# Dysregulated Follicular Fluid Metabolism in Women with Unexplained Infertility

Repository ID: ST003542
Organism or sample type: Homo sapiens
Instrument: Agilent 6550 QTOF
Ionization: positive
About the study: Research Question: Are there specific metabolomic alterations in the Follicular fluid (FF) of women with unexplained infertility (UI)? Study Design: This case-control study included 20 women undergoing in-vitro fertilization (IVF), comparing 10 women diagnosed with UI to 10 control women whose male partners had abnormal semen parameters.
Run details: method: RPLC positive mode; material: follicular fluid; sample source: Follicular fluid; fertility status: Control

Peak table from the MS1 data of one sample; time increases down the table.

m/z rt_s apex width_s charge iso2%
243.2077 727 9.7e3 43 1 -
594.6483 727 7.9e3 19 1 -
774.8693 727 6.4e3 13 1 -
135.1151 727 6.2e3 38 - -
203.1771 727 5.8e3 43 - -
287.2699 727 5.6e3 43 - -
189.1614 727 5.4e3 41 - -
229.1925 727 4.5e3 46 - -
133.0993 727 4.2e3 44 - -
931.7633 727 4.0e3 18 1 -
219.2081 727 3.5e3 37 - -
201.1614 727 3.2e3 42 - -
285.2543 727 3.1e3 30 - -
854.7960 727 2.8e3 41 - -
732.7887 727 2.7e3 15 - -
537.4366 727 2.3e3 44 - -
941.8228 727 2.1e3 25 - -
650.7105 730 1.6e4 15 1 -
918.8370 730 1.4e4 37 1 -
622.6792 730 1.4e4 15 1 -
161.1303 730 1.3e4 44 - -
147.1150 730 1.1e4 41 - -
636.6950 730 1.0e4 13 1 -
831.6973 730 8.5e3 71 1 39
257.2234 730 7.6e3 49 - -
259.2388 730 6.0e3 41 - -
760.8200 730 5.7e3 15 1 -
980.8524 730 5.1e3 34 1 -
233.2236 730 4.8e3 43 - -
149.1304 730 4.6e3 49 - -
313.2825 730 3.6e3 49 - -
217.1922 730 3.3e3 39 - -
944.8494 730 3.1e3 24 - -
383.3622 730 2.5e3 11 - -
397.3782 730 2.3e3 11 - -
271.2387 730 2.1e3 25 - -
175.1460 733 7.5e3 46 - -
678.7413 733 7.3e3 15 - -
482.5237 733 6.5e3 15 - -
958.8672 733 6.1e3 24 1 -
